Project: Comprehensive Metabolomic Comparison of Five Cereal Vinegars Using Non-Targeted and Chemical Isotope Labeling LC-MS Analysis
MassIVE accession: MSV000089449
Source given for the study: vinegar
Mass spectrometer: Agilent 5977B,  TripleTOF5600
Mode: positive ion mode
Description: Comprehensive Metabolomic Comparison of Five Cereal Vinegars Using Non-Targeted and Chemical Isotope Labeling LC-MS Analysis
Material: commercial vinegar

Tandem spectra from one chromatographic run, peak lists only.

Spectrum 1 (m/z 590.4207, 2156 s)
(255.2407, 100%),(254.8242, 86%),(256.8259, 29%),(177.1160, 24%),(89.0584, 17%),(133.0890, 10%)

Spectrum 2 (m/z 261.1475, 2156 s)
(149.0245, 100%),(176.0042, 94%),(243.1193, 73%),(134.9731, 73%),(170.1146, 40%),(56.0518, 23%),(70.0670, 17%),(77.0434, 9%)

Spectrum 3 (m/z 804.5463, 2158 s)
(413.2659, 100%),(414.2704, 82%),(301.1349, 11%),(804.5404, 6%),(302.1437, 6%),(804.5578, 5%),(412.9464, 3%),(256.8087, 2%),(787.4417, 2%),(441.3508, 2%),(414.8955, 2%),(412.8054, 2%)

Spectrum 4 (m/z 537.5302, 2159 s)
(282.2789, 100%),(282.0503, 76%),(281.0517, 64%),(537.5320, 41%),(281.2925, 33%),(416.0361, 28%),(299.3047, 28%),(327.9667, 21%),(504.0988, 21%),(147.0655, 18%),(265.0113, 12%),(148.0658, 11%),(326.9704, 11%),(248.9963, 8%)

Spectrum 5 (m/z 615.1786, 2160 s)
(615.1764, 100%),(358.0655, 79%),(359.0699, 53%),(357.0732, 52%),(360.0761, 28%),(268.9953, 27%),(223.0828, 23%),(360.0625, 23%),(284.0500, 21%),(267.0085, 19%),(402.9954, 17%),(356.0553, 17%),(73.0505, 15%),(269.9948, 15%)

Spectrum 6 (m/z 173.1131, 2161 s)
(76.0228, 100%),(103.0364, 91%),(71.0628, 55%),(158.0638, 50%),(70.0553, 27%),(157.0764, 25%),(131.9364, 23%),(88.0055, 19%),(69.0463, 19%),(61.0013, 16%),(84.9823, 14%),(71.0559, 13%),(90.8998, 5%)

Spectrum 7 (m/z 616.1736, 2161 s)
(267.0050, 100%),(405.9697, 62%),(270.9954, 50%),(73.0476, 26%)

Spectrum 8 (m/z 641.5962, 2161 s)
(641.5977, 100%),(283.2651, 47%),(284.2576, 15%),(284.2756, 9%),(256.2382, 3%)

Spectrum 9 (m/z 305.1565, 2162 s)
(92.0600, 100%),(91.0595, 93%),(213.2388, 71%),(58.0621, 11%)

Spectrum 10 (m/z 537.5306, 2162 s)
(537.5376, 100%),(282.2802, 79%),(416.0377, 47%),(282.0538, 46%),(299.3058, 30%),(282.0442, 26%),(281.0558, 24%),(281.2864, 15%),(281.3007, 14%),(208.0344, 13%),(254.2433, 11%),(326.9602, 11%),(504.1137, 10%),(504.0766, 9%)

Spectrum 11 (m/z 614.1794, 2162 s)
(357.0728, 100%),(359.0681, 48%),(268.9955, 45%),(358.0732, 29%),(221.0869, 24%),(223.0794, 24%),(285.0493, 20%),(355.0690, 19%),(269.9952, 18%),(222.0984, 18%),(283.0558, 17%),(282.0577, 16%),(358.0558, 15%),(356.0757, 14%)

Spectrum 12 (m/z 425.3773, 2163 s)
(343.1920, 100%),(365.2075, 17%),(91.0559, 9%)

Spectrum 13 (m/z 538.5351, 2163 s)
(283.0467, 100%),(283.2829, 78%),(343.0232, 53%),(281.0488, 43%),(282.0546, 34%),(538.5332, 33%),(328.9693, 30%),(282.2847, 29%),(521.1028, 23%),(326.9637, 19%),(147.0649, 17%),(299.3058, 14%),(281.0639, 14%),(417.0243, 13%)

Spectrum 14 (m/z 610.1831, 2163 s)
(355.0706, 100%),(610.1843, 53%),(266.9999, 45%),(281.0516, 36%),(221.0856, 28%),(400.9839, 25%),(326.9647, 10%),(147.0668, 10%),(415.0388, 10%),(73.0480, 7%),(250.9703, 6%),(371.1012, 5%),(384.9527, 5%),(489.0626, 4%)

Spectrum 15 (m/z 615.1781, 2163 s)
(359.0695, 100%),(417.0200, 67%),(420.0226, 52%),(358.0821, 48%),(360.0731, 41%),(387.9672, 36%),(357.0854, 34%),(268.9973, 33%),(282.0553, 31%),(405.9727, 29%),(269.9997, 24%),(357.0694, 21%),(284.0652, 18%),(283.0392, 18%)

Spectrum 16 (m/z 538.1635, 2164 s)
(281.0500, 100%),(283.0471, 99%),(282.0497, 47%),(328.9597, 43%),(505.1080, 28%),(147.0686, 27%),(521.1255, 25%),(417.0381, 23%),(267.0188, 22%),(326.9617, 14%),(265.0102, 12%),(521.0992, 12%),(282.2724, 12%),(250.9790, 10%)

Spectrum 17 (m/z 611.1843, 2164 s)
(356.0711, 100%),(611.1819, 83%),(355.0693, 55%),(266.9993, 38%),(267.9991, 31%),(281.0489, 30%),(221.0845, 29%),(282.0532, 27%),(401.9839, 21%),(222.0850, 15%),(400.9783, 13%),(73.0492, 11%),(416.0405, 11%),(147.0659, 9%)

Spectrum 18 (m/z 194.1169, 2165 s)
(135.0455, 100%),(107.0502, 73%),(77.0391, 28%),(194.1204, 20%),(58.0668, 15%),(79.0564, 6%),(73.0500, 5%),(103.0599, 5%),(50.0196, 4%),(77.0485, 4%),(51.0306, 3%),(152.0573, 3%),(53.0402, 2%),(51.0247, 2%)

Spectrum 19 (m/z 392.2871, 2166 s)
(149.0229, 100%),(150.0254, 63%),(167.0329, 11%),(121.0276, 6%),(122.0333, 6%),(71.0877, 5%),(72.0882, 3%),(57.0746, 3%),(93.0340, 3%)

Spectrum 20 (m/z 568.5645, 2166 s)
(568.5656, 100%),(311.2987, 16%),(284.2952, 15%),(312.3258, 12%),(283.2613, 9%),(302.3017, 2%),(330.3556, 1%),(302.3159, 1%),(88.0781, 1%),(310.3042, 1%)

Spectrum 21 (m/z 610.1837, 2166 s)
(355.0689, 100%),(610.1819, 52%),(266.9992, 47%),(281.0513, 40%),(221.0837, 31%),(400.9850, 30%),(147.0654, 12%),(326.9653, 11%),(415.0328, 11%),(73.0482, 9%),(384.9494, 5%),(577.1249, 5%),(265.0207, 5%),(250.9689, 5%)

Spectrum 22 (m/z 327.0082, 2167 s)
(98.9847, 100%),(80.9759, 22%),(215.0274, 22%),(77.0417, 18%),(174.9928, 17%),(309.0637, 15%),(168.0617, 11%),(152.0658, 10%),(80.9507, 10%),(69.0693, 5%),(153.0747, 5%),(151.0508, 5%),(152.0541, 3%)

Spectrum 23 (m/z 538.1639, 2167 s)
(283.0472, 100%),(281.0507, 67%),(505.1010, 43%),(417.0423, 40%),(282.0508, 37%),(328.9606, 34%),(521.1406, 28%),(147.0651, 23%),(265.0238, 21%),(223.0658, 20%),(343.0107, 19%),(416.0340, 14%),(207.0300, 14%),(250.9825, 14%)

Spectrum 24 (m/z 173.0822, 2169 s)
(76.0211, 100%),(90.9040, 56%),(131.9305, 48%),(158.0702, 46%),(61.0001, 38%),(103.0295, 32%),(72.9901, 19%),(70.0551, 16%),(103.0369, 15%),(71.0619, 12%),(71.0680, 12%),(158.0525, 12%),(130.0458, 6%),(55.0325, 4%)

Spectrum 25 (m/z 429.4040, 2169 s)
(338.3461, 100%),(321.3177, 36%),(121.1065, 11%),(369.1190, 10%),(338.3237, 9%),(69.0769, 8%)

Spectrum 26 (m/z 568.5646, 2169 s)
(568.5657, 100%),(284.2935, 16%),(311.2917, 15%),(312.3296, 13%),(283.2597, 10%),(302.2911, 1%),(330.3276, 1%),(310.3206, 1%),(71.0865, 1%),(69.0746, 1%),(284.3153, 1%),(302.3115, 1%),(88.0792, 1%)

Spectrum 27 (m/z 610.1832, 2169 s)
(355.0700, 100%),(266.9992, 52%),(610.1840, 50%),(281.0519, 41%),(221.0842, 29%),(400.9854, 27%),(415.0348, 13%),(326.9670, 12%),(147.0653, 12%),(73.0484, 9%),(384.9550, 6%),(265.0234, 6%),(250.9655, 5%),(207.0343, 4%)

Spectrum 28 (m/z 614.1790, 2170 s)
(614.1719, 100%),(357.0655, 61%),(359.0650, 55%),(268.9953, 33%),(358.0688, 29%),(402.9883, 25%),(493.0471, 21%),(283.0476, 19%),(73.0493, 16%),(285.0394, 16%),(270.9944, 15%),(417.0449, 15%),(268.0015, 14%),(281.0470, 13%)

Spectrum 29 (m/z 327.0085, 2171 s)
(98.9872, 100%),(152.0615, 51%),(215.0224, 37%),(251.0517, 24%),(168.0540, 23%),(174.9816, 16%),(153.0724, 11%),(80.9502, 8%),(80.9739, 8%),(228.0882, 4%),(77.0393, 4%),(77.0148, 3%)

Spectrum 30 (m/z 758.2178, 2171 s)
(758.2119, 100%),(281.0519, 87%),(503.0972, 35%),(429.0824, 31%),(341.0232, 29%),(221.0836, 27%),(415.0283, 27%),(355.0763, 25%),(429.0922, 24%),(326.9584, 15%),(147.0668, 12%),(503.1218, 11%),(281.0064, 11%),(266.9897, 11%)
